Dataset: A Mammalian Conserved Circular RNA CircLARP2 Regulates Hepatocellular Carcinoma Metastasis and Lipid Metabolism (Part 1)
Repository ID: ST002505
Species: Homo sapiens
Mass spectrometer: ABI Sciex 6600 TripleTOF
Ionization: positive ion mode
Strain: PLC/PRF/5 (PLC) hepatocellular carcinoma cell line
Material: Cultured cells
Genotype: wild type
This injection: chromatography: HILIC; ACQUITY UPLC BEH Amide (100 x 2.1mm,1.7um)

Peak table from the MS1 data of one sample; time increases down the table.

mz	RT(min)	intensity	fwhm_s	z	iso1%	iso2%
403.967	4.78	5.9e3	4	-	-	-
731.868	4.78	5.7e3	3	-	-	-
519.896	4.78	4.2e3	5	-	-	-
633.888	4.78	4.2e3	3	-	-	-
650.781	4.78	2.9e3	2	-	-	-
767.802	4.78	2.7e3	3	-	-	-
376.928	4.78	2.4e3	5	1	36	-
713.891	4.78	2.3e3	3	-	-	-
112.894	4.78	2.2e3	5	-	-	-
764.731	4.79	1.7e4	5	1	26	61
372.828	4.79	1.6e4	5	-	-	-
337.962	4.79	1.5e4	4	-	-	-
290.882	4.79	1.4e4	6	-	-	-
715.854	4.79	1.1e4	6	1	23	60
617.873	4.79	1.1e4	5	1	18	50
486.836	4.79	6.7e3	5	-	-	-
374.825	4.79	6.1e3	5	-	-	-
584.812	4.79	5.7e3	6	-	-	-
318.917	4.79	5.0e3	6	-	-	-
825.845	4.79	4.5e3	3	1	31	65
325.941	4.79	4.5e3	5	-	-	-
768.731	4.79	4.3e3	5	-	-	-
504.801	4.79	4.2e3	5	-	-	-
416.890	4.79	3.8e3	8	-	-	-
697.894	4.79	3.7e3	4	-	-	-
599.919	4.79	3.1e3	5	-	-	-
923.823	4.79	3.1e3	4	-	-	-
662.787	4.79	2.9e3	4	-	-	-
521.897	4.79	2.9e3	3	-	-	-
506.800	4.79	2.9e3	7	-	-	-
394.901	4.79	2.6e3	4	-	-	-
223.971	4.79	2.6e3	5	-	-	-
588.854	4.79	2.5e3	8	-	-	-
488.833	4.79	2.4e3	10	-	-	-
614.842	4.79	2.4e3	5	-	-	-
310.843	4.79	2.4e3	6	-	-	-
194.905	4.79	2.3e3	5	-	-	-
220.902	4.79	2.2e3	8	-	-	-
666.756	4.80	1.6e4	5	-	-	-
568.776	4.80	1.1e4	6	1	17	62
862.710	4.80	1.1e4	5	1	23	74
470.803	4.80	1.0e4	5	1	11	52
668.752	4.80	1.0e4	5	1	15	30
960.686	4.80	8.7e3	5	1	21	78
1158.640	4.80	5.6e3	5	1	31	50
604.775	4.80	5.0e3	4	-	-	-
1156.641	4.80	4.6e3	5	-	-	-
308.846	4.80	4.0e3	8	-	-	-
964.685	4.80	2.9e3	5	-	-	-
586.808	4.80	2.8e3	7	-	-	-
514.831	4.80	2.4e3	6	-	-	-
1062.658	4.80	2.3e3	5	-	-	-
564.810	4.80	2.3e3	5	-	-	-
921.752	4.81	7.2e3	8	-	-	-
1058.663	4.81	6.7e3	4	1	31	78
292.879	4.81	4.0e3	8	-	-	-
612.805	4.81	3.1e3	5	-	-	-
866.707	4.81	2.9e3	5	-	-	-
926.751	4.81	2.4e3	4	-	-	-
1018.731	4.82	1.8e4	5	1	34	91
728.797	4.82	1.1e4	8	1	21	27
434.865	4.82	1.1e4	8	-	-	-
826.770	4.82	1.1e4	8	1	23	26
924.745	4.82	9.0e3	6	-	-	-
1116.705	4.82	8.4e3	5	1	49	92
1022.724	4.82	5.8e3	6	1	34	36
527.203	4.82	3.0e3	8	-	-	-
234.193	4.83	9.2e3	10	-	-	-
221.042	4.83	7.3e3	11	-	-	-
624.874	4.83	3.4e3	8	-	-	-
236.184	4.83	2.7e3	8	-	-	-
490.998	4.83	2.2e3	8	-	-	-
823.774	4.85	1.0e4	10	-	-	-
1079.775	4.85	3.4e3	7	1	61	-
625.838	4.85	3.2e3	7	-	-	-
945.830	4.85	2.8e3	5	-	-	-
490.992	4.85	2.8e3	5	-	-	-
919.768	4.85	2.5e3	7	-	-	-
784.924	4.85	2.4e3	6	-	-	-
879.831	4.86	1.7e4	7	1	28	66
981.786	4.86	6.3e3	5	1	70	76
1077.793	4.86	5.6e3	5	1	43	-
136.521	4.86	4.1e3	10	-	-	-
1177.755	4.86	2.9e3	5	1	95	-
393.019	4.86	2.5e3	5	-	-	-
785.828	4.87	1.6e4	6	1	27	56
551.919	4.87	1.6e4	6	1	30	48
649.898	4.87	1.4e4	5	-	-	-
688.857	4.87	1.2e4	5	-	-	-
883.805	4.87	1.2e4	6	1	32	61
706.954	4.87	9.3e3	5	-	-	-
977.807	4.87	9.3e3	7	1	47	76
651.900	4.87	8.0e3	5	-	-	-
357.968	4.87	7.9e3	6	1	34	-
457.941	4.87	5.0e3	6	-	-	-
845.851	4.87	4.9e3	6	-	-	-
846.861	4.87	4.5e3	6	-	-	-
1075.782	4.87	4.5e3	6	1	56	-
808.918	4.87	3.6e3	4	-	-	-
868.923	4.87	3.4e3	5	1	46	-
478.029	4.87	3.2e3	5	-	-	-
197.995	4.87	3.1e3	4	-	-	-
1173.764	4.87	3.0e3	7	1	49	95
139.938	4.87	2.8e3	6	-	-	-
887.798	4.87	2.8e3	4	-	-	-
770.947	4.87	2.7e3	4	-	-	-
612.954	4.87	2.7e3	4	-	-	-
938.883	4.87	2.6e3	5	-	-	-
902.912	4.87	2.6e3	5	1	77	-
1034.875	4.87	2.5e3	5	-	-	-
944.846	4.87	2.4e3	5	-	-	-
1002.882	4.87	2.3e3	3	-	-	-
479.020	4.87	2.3e3	5	-	-	-
925.978	4.87	2.2e3	4	-	-	-
1043.799	4.87	2.2e3	5	1	73	-
590.877	4.88	1.5e4	6	-	-	-
650.905	4.88	1.5e4	6	-	-	-
744.925	4.88	1.3e4	4	-	-	-
804.930	4.88	1.3e4	7	1	38	61
649.892	4.88	1.1e4	4	-	-	-
477.018	4.88	1.0e4	7	-	-	-
648.928	4.88	1.0e4	4	-	-	-
838.917	4.88	6.9e3	5	1	21	53
652.904	4.88	6.7e3	6	-	-	-
842.887	4.88	6.1e3	5	-	-	-
415.022	4.88	4.6e3	5	-	-	-
940.873	4.88	4.1e3	5	1	43	-
550.955	4.88	3.8e3	8	-	-	-
764.010	4.88	3.3e3	4	-	-	-
789.823	4.88	3.1e3	6	-	-	-
847.847	4.88	3.0e3	5	-	-	-
261.988	4.88	2.8e3	7	-	-	-
710.925	4.88	2.8e3	4	-	-	-
1038.842	4.88	2.3e3	3	-	-	-
654.898	4.88	2.2e3	4	-	-	-
544.985	4.89	1.6e4	5	1	16	41
744.914	4.89	1.5e4	5	1	22	46
797.990	4.89	9.4e3	6	1	28	54
593.873	4.89	8.2e3	6	-	-	-
574.996	4.89	7.2e3	7	1	38	51
708.959	4.89	5.9e3	5	1	52	-
504.066	4.89	5.8e3	5	-	-	-
700.014	4.89	5.7e3	8	-	-	-
844.884	4.89	4.3e3	5	-	-	-
568.055	4.89	3.7e3	3	-	-	-
703.988	4.89	3.6e3	8	-	-	-
702.016	4.89	2.5e3	5	-	-	-
801.968	4.89	2.4e3	4	-	-	-
257.196	4.89	2.2e3	5	-	-	-
356.966	4.90	1.0e4	7	-	-	-
750.882	4.90	5.6e3	9	-	-	-
707.963	4.90	5.1e3	5	-	-	-
700.022	4.90	5.1e3	5	-	-	-
936.891	4.90	4.3e3	5	1	28	-
91.055	4.90	3.8e3	6	-	-	-
723.822	4.90	3.4e3	3	-	-	-
882.833	4.90	3.3e3	6	-	-	-
861.983	4.90	3.2e3	5	-	-	-
672.976	4.90	3.1e3	5	-	-	-
399.880	4.90	2.9e3	4	-	-	-
942.857	4.90	2.7e3	5	-	-	-
632.056	4.90	2.6e3	4	-	-	-
497.860	4.90	2.2e3	5	-	-	-
119.048	4.91	1.0e4	8	-	-	-
147.044	4.91	8.4e3	9	-	-	-
178.871	4.91	6.8e3	7	-	-	-
279.112	4.91	4.1e3	3	-	-	-
392.909	4.91	3.9e3	6	-	-	-
821.791	4.91	2.7e3	8	-	-	-
887.807	4.91	2.6e3	5	-	-	-
95.048	4.91	2.5e3	5	-	-	-
666.034	4.91	2.2e3	4	-	-	-
397.110	4.93	1.8e4	3	-	-	-
118.086	4.93	1.7e4	8	-	-	-
123.043	4.93	1.4e4	8	-	-	-
397.885	4.93	8.7e3	6	-	-	-
691.816	4.93	8.0e3	5	-	-	-
593.837	4.93	5.9e3	6	-	-	-
203.930	4.93	5.7e3	3	-	-	-
693.814	4.93	5.3e3	7	-	-	-
495.859	4.93	5.3e3	5	-	-	-
495.087	4.93	5.0e3	3	-	-	-
301.906	4.93	4.8e3	7	-	-	-
91.053	4.93	4.4e3	8	-	-	-
595.837	4.93	4.1e3	3	-	-	-
691.038	4.93	3.6e3	3	-	-	-
420.961	4.93	2.7e3	5	-	-	-
268.140	4.93	2.6e3	3	-	-	-
84.910	4.93	2.4e3	9	-	-	-
752.878	4.93	2.2e3	6	-	-	-
573.904	4.94	1.8e4	3	-	-	-
299.909	4.94	1.8e4	6	-	-	-
571.926	4.94	1.1e4	3	-	-	-
708.823	4.94	1.1e4	4	-	-	-
475.927	4.94	8.2e3	3	-	-	-
806.802	4.94	7.5e3	3	-	-	-
536.004	4.94	7.4e3	3	-	-	-
575.901	4.94	7.1e3	3	-	-	-
724.960	4.94	6.6e3	2	-	-	-
495.028	4.94	6.4e3	4	-	-	-
765.880	4.94	6.2e3	3	-	-	-
232.166	4.94	4.9e3	15	-	-	-
731.899	4.94	4.9e3	3	-	-	-
808.798	4.94	4.7e3	2	-	-	-
726.960	4.94	3.7e3	3	-	-	-
863.857	4.94	3.7e3	3	-	-	-
788.959	4.94	2.8e3	6	-	-	-
276.000	4.95	1.9e4	4	-	-	-
692.850	4.95	1.6e4	3	-	-	-
375.974	4.95	1.5e4	4	-	-	-
279.974	4.95	8.6e3	3	-	-	-
535.947	4.95	6.2e3	3	-	-	-
439.971	4.95	5.9e3	4	-	-	-
320.916	4.95	3.4e3	3	-	-	-
324.080	4.96	1.8e4	4	-	-	-
243.022	4.96	8.0e3	3	-	-	-
360.000	4.96	7.7e3	3	-	-	-
504.058	4.96	7.4e3	5	-	-	-
126.020	4.96	6.9e3	6	-	-	-
602.035	4.96	6.8e3	2	-	-	-
145.049	4.96	6.3e3	5	-	-	-
283.936	4.96	6.0e3	3	-	-	-
244.015	4.96	4.5e3	4	-	-	-
381.136	4.96	4.4e3	4	-	-	-
85.028	4.96	2.5e3	3	-	-	-
406.023	4.97	2.0e4	3	-	-	-
525.981	4.97	2.0e4	3	-	-	-
808.935	4.97	1.7e4	3	-	-	-
185.959	4.97	9.1e3	3	-	-	-
906.912	4.97	9.0e3	4	-	-	-
728.931	4.97	7.4e3	3	-	-	-
488.085	4.97	7.0e3	3	-	-	-
810.934	4.97	5.7e3	4	-	-	-
826.902	4.97	3.5e3	4	-	-	-
406.080	4.97	3.5e3	3	-	-	-
506.032	4.99	2.0e4	3	-	-	-
510.007	4.99	1.8e4	3	-	-	-
890.942	4.99	1.2e4	3	-	-	-
670.036	4.99	1.1e4	3	-	-	-
144.927	4.99	1.0e4	3	-	-	-
752.043	4.99	8.7e3	4	-	-	-
595.971	4.99	8.6e3	3	-	-	-
349.963	4.99	8.1e3	3	-	-	-
636.942	4.99	7.3e3	3	-	-	-
794.963	4.99	7.3e3	3	-	-	-
972.938	4.99	7.2e3	3	-	-	-
554.937	4.99	7.1e3	3	-	-	-
768.016	4.99	7.0e3	3	-	-	-
800.951	4.99	6.4e3	4	-	-	-
674.013	4.99	4.9e3	3	-	-	-
677.974	4.99	4.0e3	3	-	-	-
242.961	4.99	3.8e3	4	-	-	-
191.982	4.99	3.2e3	5	-	-	-
248.028	4.99	3.0e3	6	-	-	-
956.964	5.00	1.4e4	3	-	-	-
1038.973	5.00	1.2e4	3	-	-	-
554.113	5.00	1.0e4	4	-	-	-
169.984	5.00	1.0e4	4	-	-	-
333.990	5.00	9.5e3	4	-	-	-
472.110	5.00	8.0e3	4	-	-	-
964.950	5.00	7.5e3	3	-	-	-
882.949	5.00	7.5e3	4	-	-	-
636.116	5.00	7.1e3	4	-	-	-
244.051	5.00	6.7e3	3	-	-	-
1046.959	5.00	6.4e3	4	-	-	-
1120.970	5.00	6.2e3	4	-	-	-
390.109	5.00	6.1e3	5	-	-	-
834.043	5.00	6.1e3	3	-	-	-
916.041	5.00	5.4e3	4	-	-	-
308.048	5.00	5.2e3	6	-	-	-
662.000	5.00	5.2e3	3	-	-	-
391.049	5.00	4.7e3	6	-	-	-
491.061	5.00	3.9e3	5	-	-	-
998.043	5.00	3.2e3	8	-	-	-
344.983	5.00	3.1e3	8	-	-	-
920.021	5.00	2.7e3	5	-	-	-
848.003	5.00	2.6e3	3	-	-	-
654.062	5.01	1.8e4	8	1	20	-
1104.999	5.01	1.5e4	5	1	25	-
579.996	5.01	1.5e4	4	-	-	-
658.039	5.01	9.3e3	5	-	-	-
1187.003	5.01	9.1e3	5	-	-	-
740.040	5.01	9.0e3	5	-	-	-
636.057	5.01	8.3e3	7	1	40	-
601.996	5.01	7.8e3	4	-	-	-
497.995	5.01	6.8e3	4	-	-	-
355.987	5.01	6.3e3	4	-	-	-
576.035	5.01	5.8e3	6	-	-	-
727.999	5.01	4.7e3	3	-	-	-
822.043	5.01	4.2e3	4	-	-	-
810.507	5.01	4.2e3	4	2	54	-
519.991	5.01	3.7e3	4	-	-	-
737.063	5.01	3.6e3	7	-	-	-
370.043	5.01	3.4e3	5	-	-	-
904.046	5.01	3.1e3	9	-	-	-
986.049	5.01	3.1e3	3	-	-	-
206.038	5.01	2.9e3	6	-	-	-
508.984	5.01	2.8e3	6	-	-	-
930.006	5.01	2.6e3	3	-	-	-
750.023	5.02	1.5e4	5	1	29	-
538.966	5.02	1.4e4	9	1	19	-
810.002	5.02	1.1e4	7	1	21	-
851.000	5.02	9.2e3	4	-	-	-
974.009	5.02	7.2e3	4	1	49	-
769.003	5.02	5.5e3	5	-	-	-
1078.032	5.02	4.7e3	5	1	59	-
933.507	5.02	3.9e3	4	-	-	-
1015.510	5.02	3.4e3	5	-	-	-
892.515	5.02	3.2e3	5	-	-	-
500.991	5.02	2.7e3	4	-	-	-
1056.513	5.02	2.6e3	7	-	-	-
176.007	5.03	2.0e4	6	-	-	-
205.067	5.03	1.6e4	8	-	-	-
668.020	5.03	1.6e4	5	1	28	-
892.002	5.03	7.8e3	5	-	-	-
933.011	5.03	7.8e3	8	-	-	-
996.034	5.03	5.9e3	5	1	45	-
1015.007	5.03	5.6e3	9	-	-	-
1097.007	5.03	4.1e3	12	-	-	-
974.513	5.03	3.9e3	3	2	89	-
1001.523	5.03	3.8e3	5	-	-	-
851.501	5.03	3.6e3	6	-	-	-
1179.024	5.03	3.5e3	9	-	-	-
878.524	5.03	3.4e3	4	-	-	-
554.055	5.03	2.8e3	7	-	-	-
573.064	5.04	1.2e4	7	-	-	-
641.060	5.04	9.7e3	3	-	-	-
832.032	5.04	9.4e3	5	1	32	-
395.055	5.04	8.5e3	5	-	-	-
138.050	5.04	7.5e3	4	-	-	-
381.094	5.04	7.3e3	5	-	-	-
1004.025	5.04	5.0e3	6	-	-	-
559.061	5.04	4.9e3	3	-	-	-
840.019	5.04	4.7e3	7	-	-	-
758.011	5.04	4.2e3	5	-	-	-
805.068	5.04	3.8e3	5	-	-	-
422.017	5.04	3.6e3	5	-	-	-
748.542	5.04	3.4e3	4	-	-	-
594.012	5.04	3.2e3	4	-	-	-
800.514	5.04	2.9e3	5	-	-	-
841.515	5.04	2.9e3	5	-	-	-
751.026	5.04	2.9e3	6	-	-	-
871.096	5.06	1.9e4	5	1	25	15
953.093	5.06	1.5e4	5	1	35	-
297.079	5.06	1.4e4	5	-	-	-
226.987	5.06	7.2e3	6	-	-	-
775.055	5.06	6.5e3	5	-	-	-
544.084	5.06	5.8e3	5	-	-	-
1086.028	5.06	4.7e3	5	-	-	-
1056.002	5.06	4.4e3	5	-	-	-
926.137	5.06	4.0e3	3	-	-	-
857.561	5.06	3.9e3	3	-	-	-
898.554	5.06	3.7e3	4	-	-	-
595.507	5.06	3.3e3	5	-	-	-
901.061	5.06	3.3e3	5	-	-	-
759.516	5.06	3.2e3	5	-	-	-
882.518	5.06	3.1e3	5	-	-	-
676.013	5.06	2.7e3	6	-	-	-
636.510	5.06	2.7e3	3	-	-	-
568.274	5.06	2.6e3	4	-	-	-
590.992	5.06	2.3e3	15	-	-	-
829.536	5.07	2.0e4	7	1	28	-
1144.066	5.07	1.9e4	7	1	36	16
911.536	5.07	1.9e4	6	1	40	-
70.064	5.07	1.6e4	5	-	-	-
953.042	5.07	1.1e4	7	-	-	-
706.527	5.07	1.0e4	5	-	-	-
1035.099	5.07	9.7e3	5	1	44	-
1116.553	5.07	8.8e3	5	2	106	-
939.059	5.07	6.3e3	4	2	61	-
680.089	5.07	4.3e3	3	-	-	-
762.131	5.07	4.0e3	3	-	-	-
844.125	5.07	3.4e3	3	-	-	-
1021.565	5.07	3.2e3	4	-	-	-
788.534	5.08	2.0e4	6	1	18	-
993.544	5.08	1.9e4	6	1	30	-
1034.541	5.08	1.7e4	6	-	-	-
461.080	5.08	1.6e4	5	1	29	-
747.536	5.08	1.6e4	7	-	-	-
1116.545	5.08	9.3e3	7	2	101	-
789.034	5.08	8.3e3	7	-	-	-
857.058	5.08	8.1e3	4	-	-	-
1064.084	5.08	6.0e3	9	-	-	-
665.526	5.08	5.7e3	6	-	-	-
1021.061	5.08	5.5e3	5	-	-	-
1168.024	5.08	4.0e3	6	-	-	-
1077.052	5.08	3.5e3	4	-	-	-
500.982	5.08	3.1e3	5	-	-	-
1075.543	5.09	1.2e4	7	1	40	-
1157.549	5.09	1.0e4	5	-	-	-
1035.041	5.09	1.0e4	7	-	-	-
1198.552	5.09	7.4e3	6	1	48	-
664.993	5.09	5.3e3	6	-	-	-
1035.558	5.09	5.3e3	5	-	-	-
323.038	5.09	4.7e3	5	-	-	-
272.005	5.09	4.6e3	7	-	-	-
572.962	5.09	4.3e3	5	-	-	-
707.033	5.09	4.0e3	6	-	-	-
900.971	5.09	3.9e3	9	-	-	-
1142.016	5.09	3.4e3	5	-	-	-
